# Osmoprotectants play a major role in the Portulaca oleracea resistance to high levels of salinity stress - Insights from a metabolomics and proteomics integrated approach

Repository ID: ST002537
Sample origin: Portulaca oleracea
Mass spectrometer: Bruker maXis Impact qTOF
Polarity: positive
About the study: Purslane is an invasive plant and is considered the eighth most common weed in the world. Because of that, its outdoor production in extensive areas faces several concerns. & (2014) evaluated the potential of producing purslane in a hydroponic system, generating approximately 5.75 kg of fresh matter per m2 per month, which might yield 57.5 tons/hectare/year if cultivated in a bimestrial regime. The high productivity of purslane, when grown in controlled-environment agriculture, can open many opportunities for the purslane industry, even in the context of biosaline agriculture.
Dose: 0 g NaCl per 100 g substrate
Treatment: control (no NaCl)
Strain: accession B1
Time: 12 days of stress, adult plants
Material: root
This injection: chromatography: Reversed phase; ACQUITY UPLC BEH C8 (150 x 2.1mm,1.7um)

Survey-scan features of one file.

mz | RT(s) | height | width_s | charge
505.9 | 1046 | 9.7e2 | 4 | -
875.0 | 1046 | 8.9e2 | 4 | -
836.7 | 1046 | 1.3e3 | 7 | -
777.9 | 1046 | 9.2e2 | 11 | -
458.3 | 1046 | 8.5e2 | 10 | -
1010.9 | 1046 | 8.1e2 | 21 | -
897.1 | 1047 | 9.9e2 | 4 | -
823.8 | 1047 | 8.4e2 | 5 | -
693.5 | 1048 | 8.2e2 | 7 | -
294.9 | 1048 | 1.7e3 | 5 | -
838.6 | 1048 | 1.3e3 | 42 | -
888.8 | 1049 | 1.1e3 | 11 | -
720.2 | 1049 | 8.9e2 | 18 | -
369.3 | 1049 | 1.2e3 | 27 | -
362.9 | 1049 | 9.2e2 | 17 | -
868.1 | 1049 | 9.0e2 | 14 | -
523.8 | 1050 | 9.4e2 | 6 | -
816.9 | 1050 | 9.4e2 | 13 | -
700.5 | 1050 | 9.3e2 | 10 | -
308.2 | 1050 | 8.6e2 | 7 | -
955.8 | 1050 | 8.6e2 | 12 | -
294.9 | 1051 | 2.1e3 | 8 | -
926.8 | 1051 | 8.8e2 | 4 | -
301.1 | 1051 | 8.6e2 | 7 | -
489.8 | 1051 | 1.1e3 | 10 | -
935.9 | 1051 | 1.1e3 | 25 | -
531.9 | 1051 | 9.4e2 | 4 | -
470.3 | 1051 | 8.2e2 | 21 | -
846.7 | 1052 | 1.3e3 | 23 | -
855.7 | 1052 | 1.0e3 | 8 | -
438.4 | 1052 | 9.4e2 | 10 | -
513.8 | 1052 | 8.5e2 | 7 | -
825.8 | 1053 | 2.4e3 | 16 | -
345.1 | 1053 | 1.4e3 | 26 | -
874.9 | 1053 | 8.3e2 | 3 | -
845.7 | 1053 | 1.6e3 | 25 | -
810.7 | 1053 | 1.1e3 | 10 | -
934.9 | 1054 | 1.3e3 | 15 | -
327.2 | 1054 | 1.1e3 | 11 | -
623.0 | 1054 | 8.4e2 | 9 | -
441.3 | 1055 | 1.0e3 | 17 | -
925.7 | 1055 | 9.3e2 | 5 | -
355.1 | 1055 | 8.4e2 | 3 | -
702.6 | 1055 | 1.8e3 | 14 | -
522.6 | 1055 | 9.0e2 | 34 | -
948.8 | 1055 | 8.2e2 | 3 | -
829.7 | 1056 | 1.7e3 | 12 | -
301.1 | 1056 | 1.2e3 | 8 | -
927.8 | 1057 | 1.2e3 | 9 | -
923.0 | 1057 | 1.2e3 | 8 | -
926.8 | 1057 | 1.0e3 | 3 | -
293.2 | 1057 | 1.3e3 | 31 | -
505.9 | 1057 | 1.0e3 | 8 | -
872.7 | 1058 | 1.9e3 | 17 | 1
719.6 | 1058 | 1.3e3 | 26 | -
836.8 | 1058 | 1.1e3 | 17 | -
751.5 | 1058 | 8.6e2 | 16 | -
327.2 | 1058 | 1.2e3 | 14 | -
701.6 | 1059 | 2.4e3 | 2 | -
855.7 | 1059 | 1.6e3 | 4 | 1
855.7 | 1059 | 2.0e3 | 9 | 1
852.8 | 1059 | 1.5e3 | 14 | 1
926.8 | 1059 | 1.3e3 | 3 | -
491.8 | 1059 | 1.0e3 | 30 | -
780.6 | 1059 | 9.1e2 | 11 | -
301.1 | 1059 | 8.9e2 | 6 | -
739.5 | 1059 | 8.8e2 | 13 | -
409.4 | 1060 | 1.6e3 | 15 | -
361.0 | 1060 | 1.1e3 | 52 | -
482.4 | 1060 | 1.1e3 | 23 | -
297.2 | 1060 | 1.0e3 | 23 | -
307.2 | 1060 | 2.1e3 | 8 | -
294.9 | 1060 | 2.0e3 | 3 | -
983.7 | 1061 | 1.0e3 | 9 | -
664.5 | 1061 | 9.8e2 | 69 | -
356.9 | 1061 | 8.9e2 | 2 | -
458.3 | 1061 | 8.8e2 | 6 | -
836.3 | 1061 | 1.0e3 | 4 | -
896.6 | 1062 | 1.1e3 | 15 | -
810.7 | 1062 | 8.5e2 | 5 | -
489.8 | 1062 | 8.3e2 | 16 | -
897.7 | 1062 | 2.4e3 | 3 | -
409.4 | 1062 | 1.6e3 | 3 | -
369.3 | 1062 | 9.5e2 | 8 | -
339.3 | 1063 | 9.0e2 | 2 | -
829.7 | 1064 | 9.5e2 | 5 | -
809.6 | 1065 | 1.2e3 | 21 | -
301.1 | 1065 | 9.2e2 | 11 | -
881.8 | 1065 | 2.1e3 | 24 | -
307.2 | 1066 | 1.8e3 | 6 | -
836.8 | 1066 | 1.0e3 | 6 | -
816.9 | 1066 | 1.1e3 | 22 | -
526.4 | 1066 | 8.8e2 | 8 | -
810.7 | 1066 | 8.6e2 | 8 | 1
862.8 | 1066 | 8.4e2 | 10 | -
831.7 | 1067 | 1.2e3 | 11 | -
797.7 | 1067 | 8.7e2 | 32 | -
327.2 | 1068 | 1.5e3 | 9 | -
914.8 | 1068 | 8.8e2 | 3 | -
868.1 | 1069 | 1.1e3 | 15 | -
